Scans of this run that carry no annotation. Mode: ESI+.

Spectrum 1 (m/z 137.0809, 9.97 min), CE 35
• 57.0518(1)
• 81.1079(23)
• 83.0979(2)
• 91.1063(1)
• 95.0819(29)
• 101.0148(20)
• 105.0055(1)
• 109.0074(20)
• 110.0335(7)
• 115.0026(3)
• 118.9221(100)
• 120.0918(3)

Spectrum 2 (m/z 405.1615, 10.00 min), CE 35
• 130.0600(8)
• 147.1382(26)
• 213.1751(1)
• 259.1916(1)
• 276.1461(100)
• 342.1474(1)
• 387.1470(3)
• 388.1376(2)

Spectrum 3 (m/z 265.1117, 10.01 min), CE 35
• 81.0317(1)
• 122.1235(100)
• 144.0783(58)
• 149.1075(60)
• 150.0898(1)
• 156.0287(2)
• 207.1049(4)
• 219.1114(1)
• 229.0988(1)
• 233.7308(1)
• 247.1570(8)
• 248.1356(3)

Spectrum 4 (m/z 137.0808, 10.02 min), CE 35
• 81.0387(20)
• 91.0011(1)
• 93.0654(2)
• 95.0517(26)
• 101.0509(21)
• 109.0349(17)
• 110.0481(6)
• 118.9130(100)
• 120.0635(2)

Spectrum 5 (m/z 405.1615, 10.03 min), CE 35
• 130.0407(10)
• 147.1110(29)
• 148.1812(2)
• 213.1577(2)
• 259.1172(1)
• 276.1155(100)
• 277.1547(10)
• 342.1265(1)
• 387.1855(3)
• 388.1271(2)

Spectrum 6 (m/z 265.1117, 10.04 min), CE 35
• 80.9805(2)
• 122.0681(100)
• 136.1085(1)
• 144.0699(52)
• 149.0943(72)
• 150.0911(2)
• 156.0509(3)
• 207.1552(4)
• 219.1171(2)
• 224.1890(2)
• 229.1026(1)
• 234.1491(4)
• 247.1300(9)
• 248.1664(3)

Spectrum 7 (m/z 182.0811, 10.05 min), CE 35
• 136.0947(26)
• 154.1628(2)
• 165.0536(100)

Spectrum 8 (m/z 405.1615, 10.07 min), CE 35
• 130.0827(9)
• 147.0673(31)
• 148.1468(2)
• 213.1741(2)
• 259.0876(2)
• 276.1432(100)
• 277.1548(10)
• 387.3036(2)
• 388.2595(2)

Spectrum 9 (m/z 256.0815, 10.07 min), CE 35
• 124.0320(100)

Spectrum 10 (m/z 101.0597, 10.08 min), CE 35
• 54.9937(30)
• 57.0818(4)
• 59.0842(5)
• 70.9877(27)
• 72.9582(12)
• 82.9994(100)

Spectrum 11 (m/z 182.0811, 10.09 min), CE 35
• 136.0835(26)
• 154.1415(1)
• 165.0516(100)

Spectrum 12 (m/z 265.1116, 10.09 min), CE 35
• 81.0479(3)
• 122.0866(100)
• 136.1328(1)
• 144.0571(57)
• 147.1705(1)
• 149.1000(75)
• 150.1473(2)
• 156.0633(3)
• 191.1462(1)
• 207.1027(3)
• 219.1632(2)
• 224.1637(3)
• 229.1723(1)
• 234.1931(5)
• 247.0954(11)
• 248.1281(4)

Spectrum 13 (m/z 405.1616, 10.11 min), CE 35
• 130.0662(8)
• 147.0620(27)
• 213.0816(2)
• 259.2211(1)
• 276.0694(100)
• 387.1673(3)
• 388.2066(1)

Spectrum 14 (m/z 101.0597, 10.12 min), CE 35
• 55.0092(26)
• 57.0793(4)
• 70.9902(26)
• 73.0536(11)
• 82.9963(100)

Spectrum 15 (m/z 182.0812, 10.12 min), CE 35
• 136.0710(26)
• 164.9830(100)

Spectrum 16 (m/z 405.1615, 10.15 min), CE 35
• 130.1034(9)
• 147.0632(25)
• 213.1264(1)
• 241.2279(2)
• 259.2766(1)
• 276.1484(100)
• 387.1112(3)
• 388.1790(1)

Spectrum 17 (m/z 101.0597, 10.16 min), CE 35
• 55.0668(31)
• 57.0549(4)
• 58.9737(5)
• 70.9991(28)
• 73.0003(11)
• 83.0182(100)

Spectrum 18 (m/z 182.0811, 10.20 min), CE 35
• 136.0397(26)
• 154.0682(1)
• 165.0405(100)

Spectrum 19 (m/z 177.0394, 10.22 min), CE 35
• 95.0280(6)
• 129.0205(7)
• 132.9574(1)
• 134.1399(3)
• 140.9766(100)
• 149.0992(1)
• 158.9349(5)

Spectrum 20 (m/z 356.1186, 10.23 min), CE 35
• 177.0590(45)
• 194.2038(2)
• 337.9768(27)
• 338.7500(100)

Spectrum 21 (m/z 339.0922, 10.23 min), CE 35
• 141.0988(3)
• 145.0891(2)
• 162.9573(2)
• 177.0358(100)
• 193.1424(1)
• 210.1060(17)
• 217.1180(54)
• 218.2048(1)
• 219.2540(4)
• 269.1134(10)
• 279.0638(1)
• 280.2019(2)
• 295.2162(1)
• 303.0380(3)
• 321.1052(7)
• 322.1252(1)

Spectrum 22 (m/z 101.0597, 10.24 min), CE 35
• 54.9958(31)
• 57.0124(5)
• 59.0828(5)
• 71.0933(26)
• 72.9752(13)
• 83.0256(100)

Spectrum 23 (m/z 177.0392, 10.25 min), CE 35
• 95.0254(7)
• 129.0771(7)
• 140.9840(100)
• 141.9782(2)
• 159.0598(2)

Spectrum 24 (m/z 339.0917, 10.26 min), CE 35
• 141.0211(5)
• 144.9442(2)
• 163.0296(2)
• 176.9861(100)
• 193.1635(2)
• 210.1263(16)
• 217.1418(38)
• 218.2359(1)
• 219.1767(2)
• 258.2231(1)
• 269.1934(5)
• 302.8989(3)
• 321.0723(7)
• 322.1821(1)

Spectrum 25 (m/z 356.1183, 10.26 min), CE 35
• 177.0467(47)
• 336.9775(3)
• 338.1129(31)
• 338.8242(100)

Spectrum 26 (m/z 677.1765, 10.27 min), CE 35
• 213.2688(17)
• 223.9847(20)
• 239.1375(2)
• 248.2572(27)
• 253.2982(8)
• 269.2992(11)
• 307.2610(25)
• 335.0423(8)
• 338.2826(96)
• 338.9888(100)
• 340.7679(29)
• 352.4310(11)
• 418.2789(18)
• 427.4541(17)
• 449.4506(22)
• 453.4521(18)
• 454.9019(11)
• 461.4367(11)
• 492.3776(41)
• 500.5870(43)
• 514.9875(27)
• 547.4272(8)
• 548.3334(11)
• 558.4518(25)
• 561.2101(39)
• 563.1931(13)
• 658.7319(78)
• 659.9585(8)

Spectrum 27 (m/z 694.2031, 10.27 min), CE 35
• 252.0880(3)
• 308.9094(2)
• 320.2466(4)
• 330.0028(1)
• 334.1874(2)
• 338.8618(17)
• 353.2861(2)
• 355.9789(100)
• 359.8040(7)
• 371.1234(1)
• 380.7457(4)
• 394.3530(3)
• 456.2552(3)
• 470.5682(2)
• 488.1194(3)
• 491.4434(4)
• 492.1332(1)
• 493.3651(2)
• 517.8323(10)
• 524.1265(6)
• 530.7752(2)
• 531.3762(3)
• 532.0292(3)
• 541.9806(12)
• 564.4023(2)
• 565.4783(1)
• 587.1677(2)
• 636.5888(3)
• 650.0444(7)
• 672.6149(6)
• 675.1641(2)
• 676.2383(10)
• 677.4482(1)

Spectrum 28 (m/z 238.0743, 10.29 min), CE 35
• 120.0520(2)
• 162.0504(1)
• 176.0471(2)
• 180.0622(2)
• 202.0861(27)
• 203.0706(4)
• 220.0762(100)
• 221.0037(12)

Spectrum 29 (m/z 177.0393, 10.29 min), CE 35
• 94.9984(6)
• 129.0228(8)
• 140.9466(100)
• 158.8396(4)

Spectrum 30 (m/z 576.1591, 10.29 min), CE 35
• 202.0502(9)
• 220.1275(13)
• 238.0819(100)

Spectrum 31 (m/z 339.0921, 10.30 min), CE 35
• 121.0561(2)
• 141.0883(5)
• 145.0471(2)
• 163.0053(3)
• 177.1434(100)
• 193.1084(13)
• 210.1086(39)
• 217.0672(21)
• 218.1104(5)
• 257.3099(1)
• 269.1333(2)
• 276.1602(2)
• 295.1282(2)
• 302.6844(2)
• 303.3260(2)
• 321.1138(11)
• 322.1708(3)

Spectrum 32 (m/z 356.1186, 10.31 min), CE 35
• 177.0477(37)
• 194.0957(3)
• 337.6809(10)
• 338.6780(100)

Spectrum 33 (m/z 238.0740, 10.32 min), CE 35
• 120.0320(2)
• 162.0538(1)
• 176.1814(1)
• 180.1061(3)
• 202.0765(25)
• 203.0481(3)
• 220.0618(100)
• 221.0493(11)

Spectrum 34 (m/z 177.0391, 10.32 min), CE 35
• 94.9999(6)
• 113.1079(1)
• 129.0499(8)
• 140.9480(100)
• 158.9722(5)

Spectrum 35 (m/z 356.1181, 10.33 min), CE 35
• 177.0685(43)
• 194.1479(4)
• 338.0068(27)
• 338.7414(100)

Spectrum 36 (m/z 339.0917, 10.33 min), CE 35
• 121.1194(5)
• 122.1025(2)
• 126.9883(2)
• 134.1474(2)
• 141.0521(5)
• 145.0037(2)
• 162.8440(4)
• 177.0128(100)
• 193.0424(20)
• 210.1418(62)
• 217.0581(16)
• 218.1090(27)
• 226.9898(2)
• 252.2275(1)
• 269.1011(2)
• 276.1399(2)
• 302.8391(2)
• 307.1560(3)
• 310.9568(1)
• 321.1567(15)
• 322.1470(4)

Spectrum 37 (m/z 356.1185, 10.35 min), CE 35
• 177.1075(39)
• 194.0903(4)
• 336.8318(2)
• 337.7632(9)
• 338.6949(100)

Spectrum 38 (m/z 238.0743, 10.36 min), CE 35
• 120.0332(2)
• 162.0558(1)
• 176.1515(2)
• 180.1252(2)
• 202.0571(24)
• 203.0005(1)
• 220.0407(100)
• 221.1019(2)

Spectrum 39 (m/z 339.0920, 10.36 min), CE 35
• 120.9060(2)
• 122.0741(5)
• 130.0892(2)
• 135.0509(2)
• 141.0345(5)
• 144.9956(2)
• 159.1180(1)
• 163.0543(3)
• 164.1551(1)
• 166.1691(1)
• 177.0265(100)
• 193.0411(14)
• 210.1465(39)
• 217.2775(13)
• 218.1163(77)
• 227.0204(2)
• 233.1544(2)
• 235.0598(1)
• 249.2392(1)
• 257.9387(2)
• 265.1463(2)
• 275.1002(3)
• 276.1888(1)
• 278.1999(1)
• 280.2337(4)
• 293.1806(1)
• 293.9360(3)
• 295.1078(2)
• 297.1577(1)
• 303.0441(5)
• 307.2760(5)
• 320.3972(4)
• 321.0836(26)
• 322.1638(5)
• 329.9222(2)

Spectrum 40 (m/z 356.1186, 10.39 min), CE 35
• 177.0229(35)
• 194.0616(5)
• 337.6568(8)
• 338.7482(100)

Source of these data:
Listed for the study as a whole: Physcomitrium patens, blank sample
Instrument: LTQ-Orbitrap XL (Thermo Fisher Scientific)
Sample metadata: organism: Physcomitrium patens; strain: Gransden; treatment: 18O treatment; tissue: gametophore
Dataset: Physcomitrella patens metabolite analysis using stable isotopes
